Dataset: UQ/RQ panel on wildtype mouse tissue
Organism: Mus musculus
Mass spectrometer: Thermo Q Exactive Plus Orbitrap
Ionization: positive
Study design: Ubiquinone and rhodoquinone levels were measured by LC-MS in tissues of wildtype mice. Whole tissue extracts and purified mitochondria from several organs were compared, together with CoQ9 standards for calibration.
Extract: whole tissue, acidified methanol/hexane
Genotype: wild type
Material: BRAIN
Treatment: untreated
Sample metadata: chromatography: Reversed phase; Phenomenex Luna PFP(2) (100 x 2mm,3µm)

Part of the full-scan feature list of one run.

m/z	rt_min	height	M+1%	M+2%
829.727	0.89	1.2e5	53	-
768.553	0.89	9.9e6	49	13
663.454	0.89	2.4e6	52	14
751.513	0.89	1.5e6	-	-
752.534	0.89	1.0e6	-	-
796.570	0.89	5.6e5	51	-
773.491	0.89	5.6e5	-	-
774.484	0.89	2.6e5	-	-
864.573	0.89	1.3e5	65	-
603.413	0.89	1.4e5	43	9
619.527	0.90	1.3e5	36	-
647.437	0.90	1.2e5	-	-
645.546	0.91	1.5e5	47	-
708.496	0.92	2.4e5	47	11
617.513	0.92	1.3e5	40	-
772.587	0.93	1.1e5	-	-
813.683	0.94	2.8e5	53	-
881.610	0.94	9.8e4	-	-
776.559	0.94	5.1e6	51	-
731.600	0.94	1.6e6	43	11
744.555	0.94	1.3e6	48	-
746.570	0.94	7.1e5	41	-
758.591	0.94	7.0e5	45	-
780.586	0.94	4.5e5	-	-
720.552	0.94	2.8e5	-	-
873.634	0.94	1.2e5	48	-
812.544	0.94	1.6e5	-	-
774.583	0.94	1.2e5	-	-
748.556	0.95	1.0e5	-	-
812.609	0.95	1.6e5	-	-
785.588	0.95	2.9e5	-	-
620.438	0.97	2.8e5	37	9
812.544	0.97	1.4e5	-	-
813.693	0.98	2.4e5	-	-
813.684	1.10	2.4e5	-	-
813.693	1.16	2.3e5	-	-
813.683	1.20	2.3e5	-	-
774.604	1.21	1.3e5	-	-
663.454	1.30	3.3e6	50	13
680.481	1.30	7.7e5	47	12
708.507	1.30	2.6e5	41	-
873.639	1.30	1.0e5	50	-
635.541	1.30	9.9e4	-	-
834.603	1.31	3.4e6	52	-
812.604	1.31	2.6e5	-	-
774.607	1.41	1.1e5	-	-
733.596	1.48	1.3e5	-	-
774.605	1.52	1.2e5	-	-
733.609	1.53	1.5e5	-	-
774.604	1.55	1.2e5	-	-
812.624	1.57	3.5e5	-	-
616.177	1.61	1.9e5	-	-
812.603	1.64	2.7e5	-	-
860.517	1.66	1.0e5	-	-
680.482	1.68	3.7e5	47	13
879.744	1.68	2.4e5	55	-
881.761	1.68	2.0e5	48	-
641.367	1.68	1.3e5	-	-
729.420	1.68	1.2e5	-	-
853.727	1.68	1.1e5	58	-
663.454	1.69	1.8e6	48	12
802.552	1.69	1.4e5	64	-
846.543	1.69	1.0e5	-	-
828.562	1.69	2.0e5	61	50
844.536	1.70	1.7e5	63	-
774.577	1.71	1.1e5	-	-
774.576	1.83	1.2e5	-	-
774.576	1.92	1.2e5	-	-
814.541	1.95	1.1e5	-	-
733.609	1.95	1.2e5	-	-
774.577	1.97	1.3e5	-	-
814.522	2.06	1.0e5	-	-
790.561	2.09	4.5e5	-	-
663.454	2.09	3.1e6	48	12
680.481	2.09	5.2e5	44	9
708.506	2.09	1.7e5	58	-
620.439	2.09	1.5e5	32	-
873.644	2.09	1.4e5	-	-
752.560	2.10	2.3e6	50	-
778.570	2.10	1.2e6	-	-
858.536	2.10	1.2e5	-	-
702.544	2.10	1.1e6	-	-
774.559	2.10	1.3e5	-	-
733.609	2.10	1.2e5	-	-
760.297	2.10	1.1e5	-	-
760.361	2.10	1.1e5	-	-
779.575	2.11	5.2e5	-	-
815.696	2.11	1.4e5	-	-
813.698	2.11	2.7e5	-	-
774.579	2.11	1.4e5	-	-
813.678	2.12	2.4e5	-	-
756.568	2.12	1.2e6	47	-
703.547	2.12	4.9e5	-	-
856.587	2.12	3.7e5	55	-
814.698	2.12	1.5e5	-	-
800.539	2.12	1.0e5	-	-
754.569	2.13	4.3e5	-	-
774.553	2.20	1.2e5	-	-
733.600	2.26	1.0e5	-	-
790.539	2.26	4.1e5	-	-
774.598	2.27	1.2e5	-	-
813.676	2.27	2.2e5	-	-
813.701	2.30	2.5e5	-	-
813.676	2.30	2.3e5	-	-
774.599	2.32	1.3e5	-	-
813.676	2.34	2.3e5	-	-
813.702	2.37	2.5e5	-	-
815.692	2.38	1.3e5	-	-
774.587	2.39	1.3e5	-	-
813.676	2.39	2.2e5	-	-
813.702	2.41	2.4e5	-	-
774.582	2.44	1.3e5	-	-
774.599	2.45	1.3e5	-	-
774.581	2.46	1.3e5	-	-
774.604	2.47	1.3e5	-	-
857.757	2.48	1.2e5	-	-
815.705	2.50	1.3e5	-	-
663.454	2.51	2.8e6	49	12
680.481	2.51	4.6e5	43	9
708.505	2.51	1.6e5	52	-
704.555	2.52	2.1e5	-	-
858.520	2.52	1.3e5	-	-
856.592	2.53	1.2e5	-	-
814.670	2.56	1.1e5	-	-
814.697	2.58	1.2e5	-	-
814.669	2.60	1.2e5	-	-
856.590	2.63	1.8e5	-	-
856.579	2.65	1.5e5	-	-
774.610	2.68	1.2e5	-	-
728.560	2.73	1.7e6	48	-
774.584	2.75	1.3e5	-	-
815.706	2.77	1.3e5	-	-
814.695	2.77	1.3e5	-	-
814.668	2.84	1.4e5	-	-
813.702	2.90	2.2e5	-	-
641.368	2.91	3.9e5	36	-
729.422	2.91	2.9e5	-	-
620.439	2.91	1.2e5	33	-
625.394	2.91	1.1e5	-	-
713.446	2.91	1.0e5	-	-
663.454	2.91	2.8e6	49	12
680.481	2.91	4.6e5	54	10
708.507	2.91	2.2e5	42	-
814.692	2.92	1.5e5	-	-
814.668	2.93	1.5e5	-	-
814.668	2.96	1.2e5	-	-
663.454	3.06	1.4e6	-	-
708.505	3.06	1.1e5	-	-
663.454	3.31	2.4e6	48	13
680.481	3.31	3.9e5	43	11
620.439	3.31	1.0e5	-	-
708.506	3.32	1.6e5	50	-
857.756	3.45	1.1e5	-	-
858.520	3.51	2.4e5	56	-
814.685	3.79	1.6e5	-	-
663.454	3.83	9.0e5	56	14
840.568	3.84	2.4e5	51	-
839.538	3.84	1.7e5	-	-
680.482	3.84	1.6e5	47	-
828.553	3.90	2.8e5	51	28
804.556	3.90	2.3e5	52	-
856.592	3.90	1.4e5	-	-
761.300	3.91	1.1e5	-	-
798.552	3.92	1.7e5	-	-
734.570	3.93	1.2e7	45	12
810.600	3.93	6.1e6	51	-
782.569	3.93	5.0e6	47	18
806.569	3.93	4.2e6	52	25
832.584	3.93	1.4e6	51	-
812.618	3.93	1.1e6	-	-
813.676	3.93	3.2e5	-	-
764.616	3.93	2.1e5	13	-
760.586	3.94	3.2e7	47	15
788.618	3.94	7.7e6	49	-
786.601	3.94	2.8e6	49	-
814.643	3.94	4.1e5	-	-
760.297	3.94	2.0e5	-	-
760.809	3.94	1.6e5	50	-
760.875	3.95	2.1e5	50	14
839.519	3.95	1.8e5	-	-
836.539	3.96	5.7e6	53	15
663.453	3.96	6.0e5	-	-
680.480	3.98	1.2e5	52	-
790.634	3.99	9.5e5	-	-
706.540	3.99	2.0e5	-	-
815.650	3.99	1.9e5	-	-
745.574	3.99	1.3e5	-	-
755.575	4.00	1.5e5	-	-
761.359	4.00	9.9e4	-	-
774.605	4.01	3.5e5	50	-
748.600	4.01	1.4e5	-	-
804.572	4.01	1.1e5	-	-
796.585	4.02	1.2e6	48	16
812.518	4.02	1.2e6	63	13
738.504	4.02	5.5e5	44	16
732.556	4.02	4.8e5	44	-
809.586	4.02	3.9e5	-	-
744.599	4.06	2.0e6	47	-
726.589	4.06	1.1e6	48	-
766.566	4.06	1.6e5	38	-
